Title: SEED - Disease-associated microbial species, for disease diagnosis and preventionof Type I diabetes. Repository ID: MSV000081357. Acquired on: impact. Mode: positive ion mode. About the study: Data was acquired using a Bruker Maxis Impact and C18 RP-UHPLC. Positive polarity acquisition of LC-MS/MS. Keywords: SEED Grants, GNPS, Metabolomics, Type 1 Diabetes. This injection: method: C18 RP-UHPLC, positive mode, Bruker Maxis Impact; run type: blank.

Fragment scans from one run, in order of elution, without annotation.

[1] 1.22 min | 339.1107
339.110 (5), 337.197 (4), 337.105 (100), 331.214 (3), 308.906 (5), 299.909 (3), 295.921 (4), 290.900 (4), 276.973 (5), 272.923 (3), 272.892 (3), 270.928 (3), 269.918 (5), 260.960 (3), 259.962 (3), 258.962 (30), 252.911 (4), 240.950 (3), 233.968 (4), 217.011 (3), 215.023 (4), 198.995 (3), 197.012 (4), 181.012 (3), 163.075 (7), 105.033 (10)

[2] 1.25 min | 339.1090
339.111 (6), 337.104 (100), 326.918 (3), 299.902 (3), 294.917 (3), 290.900 (6), 276.970 (6), 270.919 (6), 269.915 (6), 260.963 (3), 259.948 (4), 258.964 (32), 252.914 (8), 241.018 (4), 240.953 (3), 234.966 (3), 233.964 (4), 217.007 (3), 215.022 (3), 198.997 (6), 197.011 (5), 105.034 (11)

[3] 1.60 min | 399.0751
399.077 (12), 339.111 (5), 338.109 (19), 337.105 (100), 331.212 (3), 308.912 (3), 285.068 (7), 216.025 (4), 215.022 (17), 197.014 (17), 179.004 (8), 163.079 (7), 160.991 (4), 149.057 (22), 105.033 (12)

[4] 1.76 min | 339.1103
339.107 (5), 337.105 (100), 331.212 (5), 314.932 (4), 312.936 (3), 308.906 (7), 299.906 (5), 296.917 (6), 294.915 (4), 290.898 (5), 276.974 (13), 270.927 (3), 260.961 (4), 260.911 (3), 259.960 (5), 258.962 (29), 250.934 (4), 240.949 (4), 239.936 (3), 233.967 (9), 217.006 (4), 215.023 (4), 198.997 (6), 197.009 (4), 179.001 (4), 163.075 (3), 149.060 (5), 105.035 (15)

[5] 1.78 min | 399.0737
399.073 (10), 389.096 (6), 339.108 (4), 338.109 (15), 337.105 (100), 331.209 (5), 308.908 (4), 285.061 (9), 281.936 (4), 269.032 (4), 267.054 (7), 215.023 (31), 197.011 (20), 179.003 (11), 163.077 (6), 160.989 (4), 149.060 (21), 105.033 (13)

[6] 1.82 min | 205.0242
197.014 (10), 184.970 (14), 182.980 (6), 181.011 (8), 178.998 (8), 174.982 (39), 170.961 (7), 163.002 (12), 160.986 (6), 156.971 (9), 153.019 (9), 144.992 (16), 138.965 (6), 135.006 (14), 120.979 (6), 120.953 (6), 116.996 (19), 105.032 (19), 102.968 (8), 98.987 (32), 95.052 (6), 84.960 (100)

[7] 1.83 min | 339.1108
337.104 (100), 308.911 (5), 290.896 (3), 276.976 (8), 270.921 (7), 259.041 (3), 258.962 (28), 234.897 (4), 233.968 (4), 215.020 (6), 198.997 (7), 197.010 (4), 163.074 (9), 105.035 (8)

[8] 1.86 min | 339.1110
339.108 (4), 337.104 (100), 299.898 (5), 295.920 (3), 291.904 (4), 290.897 (4), 276.974 (8), 271.915 (3), 269.917 (4), 260.912 (3), 258.962 (24), 258.919 (3), 241.013 (3), 240.952 (3), 233.965 (5), 217.007 (4), 198.993 (5), 163.074 (5), 105.033 (9)

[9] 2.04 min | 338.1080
338.109 (100), 317.939 (9), 312.929 (30), 308.902 (14), 296.913 (10), 294.919 (56), 278.901 (9), 276.973 (20), 276.906 (14), 269.919 (16), 260.965 (9), 259.961 (13), 258.963 (63), 252.912 (13), 234.950 (10), 233.966 (14), 232.929 (11), 217.009 (10), 215.023 (18), 197.011 (10), 178.999 (14), 84.959 (9)

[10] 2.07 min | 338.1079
338.106 (100), 336.179 (18), 312.926 (58), 295.919 (19), 294.919 (48), 276.972 (34), 276.910 (16), 260.913 (14), 259.963 (18), 258.963 (94), 251.913 (13), 233.969 (13), 215.021 (27), 197.013 (30), 181.050 (14), 105.029 (14)

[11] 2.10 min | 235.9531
216.939 (100), 215.022 (89), 198.930 (46), 197.011 (44), 179.000 (31), 174.982 (30), 163.074 (26), 149.013 (40), 105.042 (38)

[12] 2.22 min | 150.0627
121.018 (3), 106.036 (11), 105.034 (100), 95.049 (23), 78.046 (4), 77.039 (18)

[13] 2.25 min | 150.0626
133.982 (3), 106.039 (13), 105.034 (100), 97.007 (6), 95.048 (31), 77.038 (25)

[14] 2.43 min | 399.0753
399.073 (9), 389.088 (6), 371.083 (7), 338.111 (23), 337.105 (100), 308.907 (6), 216.021 (6), 215.021 (32), 197.008 (11), 179.001 (7), 160.991 (10), 150.064 (6), 149.059 (13), 105.034 (12)

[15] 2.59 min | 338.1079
338.106 (81), 314.924 (11), 313.931 (10), 312.922 (23), 309.913 (8), 294.919 (60), 290.900 (9), 276.970 (17), 276.905 (13), 258.964 (100), 252.913 (9), 234.952 (11), 233.968 (24), 233.931 (11), 224.892 (10), 215.022 (15), 198.997 (17), 197.015 (9)

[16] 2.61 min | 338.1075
338.109 (100), 314.926 (11), 312.925 (27), 308.912 (13), 299.903 (9), 294.919 (57), 276.974 (14), 276.908 (12), 270.922 (12), 258.963 (81), 252.913 (11), 250.940 (16), 236.967 (10), 233.963 (11), 215.023 (13), 198.993 (28)

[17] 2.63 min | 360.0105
356.915 (4), 338.913 (4), 332.889 (6), 248.947 (4), 215.021 (5), 164.078 (14), 163.074 (100), 106.036 (7), 105.033 (96), 105.007 (4)

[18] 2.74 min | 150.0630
106.038 (15), 105.034 (100), 97.004 (4), 95.048 (19), 88.953 (4), 77.038 (31)

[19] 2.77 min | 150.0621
139.026 (5), 134.941 (3), 106.043 (9), 105.035 (100), 96.053 (4), 95.048 (41), 78.999 (3), 77.039 (27)

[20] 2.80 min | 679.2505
367.145 (3), 366.140 (22), 365.136 (100), 339.105 (2), 338.109 (12), 337.104 (54)

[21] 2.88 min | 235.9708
217.936 (26), 216.938 (94), 215.022 (93), 200.946 (26), 198.927 (52), 197.012 (49), 179.002 (47), 174.984 (30), 163.002 (28), 149.008 (28), 131.003 (31), 105.033 (100)

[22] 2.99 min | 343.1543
341.264 (10), 331.218 (5), 270.927 (7), 250.939 (6), 215.020 (6), 197.011 (11), 164.080 (7), 163.075 (92), 106.035 (6), 105.033 (100)

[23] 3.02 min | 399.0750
399.069 (10), 371.080 (6), 338.109 (23), 337.104 (100), 308.899 (6), 285.066 (11), 267.057 (7), 215.024 (34), 197.011 (21), 179.001 (8), 163.075 (6), 160.989 (11), 149.060 (28), 105.035 (5)

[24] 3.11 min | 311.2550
309.168 (8), 294.918 (6), 290.902 (5), 288.930 (4), 286.933 (6), 229.028 (5), 215.022 (12), 197.012 (4), 149.059 (100), 105.032 (39)

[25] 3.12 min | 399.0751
399.071 (8), 389.094 (5), 339.119 (5), 338.106 (20), 337.105 (100), 336.891 (5), 318.877 (5), 314.884 (7), 308.908 (5), 285.059 (5), 215.021 (23), 197.011 (23), 160.990 (8), 149.060 (32), 105.035 (14)

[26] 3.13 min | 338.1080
338.108 (100), 312.928 (33), 308.906 (11), 299.907 (10), 294.917 (61), 292.900 (10), 290.899 (13), 276.976 (19), 276.907 (16), 259.964 (19), 258.963 (59), 240.954 (10), 233.969 (16), 217.012 (11), 215.018 (15), 198.994 (22), 105.034 (14)

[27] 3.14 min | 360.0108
338.914 (7), 320.902 (6), 314.885 (6), 164.079 (11), 163.075 (100), 106.034 (6), 105.033 (81)

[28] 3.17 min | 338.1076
338.106 (100), 313.933 (11), 312.930 (43), 308.910 (15), 295.927 (18), 294.919 (70), 290.898 (15), 285.061 (12), 276.974 (21), 258.963 (66), 233.965 (13), 217.006 (13), 215.023 (19), 198.996 (40), 197.013 (12), 179.001 (23), 163.077 (10), 160.992 (14)

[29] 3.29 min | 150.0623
139.028 (4), 106.039 (7), 105.034 (100), 97.007 (4), 95.048 (20), 78.999 (5), 77.038 (20)

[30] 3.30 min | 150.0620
121.019 (3), 106.039 (8), 105.035 (100), 103.008 (4), 99.003 (4), 97.006 (6), 96.052 (4), 95.049 (18), 77.038 (30)

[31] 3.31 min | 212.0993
179.970 (4), 174.969 (3), 172.969 (3), 170.964 (5), 163.966 (4), 161.959 (4), 150.065 (9), 149.059 (47), 142.984 (29), 133.978 (16), 124.974 (5), 106.036 (8), 105.033 (100), 95.048 (10), 84.959 (15), 77.038 (7)

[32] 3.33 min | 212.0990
200.943 (5), 174.986 (5), 173.012 (4), 150.062 (11), 149.059 (54), 142.984 (24), 133.980 (13), 124.975 (10), 115.971 (4), 106.037 (16), 105.033 (100), 102.970 (7), 95.050 (13), 84.960 (15), 77.040 (9)

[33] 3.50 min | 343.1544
341.264 (18), 270.926 (5), 252.913 (6), 215.023 (7), 179.005 (4), 165.083 (4), 164.076 (10), 163.075 (100), 106.035 (7), 105.033 (93)

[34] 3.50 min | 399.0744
338.109 (20), 337.105 (100), 308.899 (5), 285.057 (6), 215.022 (16), 197.010 (15), 179.002 (15), 163.074 (5), 149.060 (35), 105.033 (13)

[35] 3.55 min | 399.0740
399.073 (12), 371.081 (5), 338.109 (15), 337.105 (100), 336.891 (6), 285.064 (6), 215.023 (27), 197.010 (11), 179.003 (11), 160.987 (5), 149.058 (20), 105.033 (19)

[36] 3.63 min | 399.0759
399.080 (5), 338.109 (11), 337.106 (100), 308.907 (9), 285.067 (6), 252.912 (4), 233.079 (4), 215.022 (15), 197.012 (20), 179.003 (5), 149.059 (20), 105.032 (12)

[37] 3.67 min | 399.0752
389.083 (4), 338.108 (16), 337.104 (100), 308.907 (4), 285.064 (6), 267.053 (4), 233.078 (4), 215.022 (30), 197.010 (5), 179.002 (6), 163.072 (5), 149.059 (18), 105.032 (11)

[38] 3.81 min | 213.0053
198.017 (4), 197.011 (4), 170.960 (4), 170.051 (4), 158.926 (5), 156.010 (5), 150.062 (8), 149.059 (50), 142.985 (23), 133.979 (17), 115.968 (4), 108.045 (7), 106.036 (10), 105.033 (100), 102.970 (8), 95.048 (16), 84.960 (22), 77.037 (4)

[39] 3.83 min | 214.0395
212.034 (98), 200.943 (18), 198.020 (33), 197.014 (27), 194.019 (18), 180.012 (19), 179.000 (18), 174.982 (23), 172.085 (21), 170.052 (83), 161.999 (17), 161.045 (21), 158.926 (16), 156.973 (14), 156.013 (35), 150.061 (19), 142.983 (38), 140.013 (17), 133.979 (44), 108.044 (100), 107.061 (16), 106.036 (42), 105.042 (53), 102.972 (21), 93.054 (20), 92.050 (45), 84.959 (62)

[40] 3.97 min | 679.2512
367.146 (4), 366.139 (23), 365.136 (100), 338.105 (10), 337.105 (61)

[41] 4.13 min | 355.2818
355.283 (100), 295.049 (5), 285.063 (19), 267.053 (17), 215.024 (31), 197.013 (27), 179.000 (14), 160.990 (7)

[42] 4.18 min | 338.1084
338.110 (100), 312.925 (16), 308.907 (12), 294.918 (18), 286.931 (7), 276.977 (12), 259.963 (9), 258.963 (45), 233.967 (10), 215.025 (14), 197.014 (7), 105.033 (8)

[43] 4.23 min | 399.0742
399.080 (5), 356.885 (5), 339.109 (6), 338.108 (23), 337.106 (100), 332.893 (6), 308.900 (7), 288.992 (5), 285.062 (6), 267.055 (6), 215.022 (26), 197.011 (18), 179.001 (11), 163.077 (6), 149.056 (14), 105.033 (21)

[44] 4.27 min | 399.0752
399.075 (5), 371.078 (6), 338.111 (13), 337.105 (100), 308.907 (7), 285.061 (12), 267.055 (11), 215.023 (25), 197.011 (10), 179.002 (6), 163.076 (5), 149.060 (23)

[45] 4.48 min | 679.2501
366.140 (19), 366.072 (2), 365.136 (100), 338.110 (14), 337.105 (53)

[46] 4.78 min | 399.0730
399.077 (5), 338.110 (12), 337.102 (100), 267.919 (5), 267.053 (6), 215.022 (12), 197.008 (13), 179.001 (6), 149.059 (14), 105.032 (11)

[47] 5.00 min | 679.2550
366.138 (21), 365.137 (100), 365.076 (3), 338.105 (9), 337.104 (55)

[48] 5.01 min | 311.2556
311.255 (10), 285.073 (5), 215.022 (16), 149.060 (100), 105.033 (53)

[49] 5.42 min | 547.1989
339.115 (3), 338.107 (24), 337.104 (100), 233.079 (17)

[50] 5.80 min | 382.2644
382.266 (61), 197.014 (6), 173.079 (22), 171.063 (100)

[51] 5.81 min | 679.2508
367.139 (4), 366.139 (26), 365.137 (100), 339.102 (3), 338.109 (14), 337.105 (56)
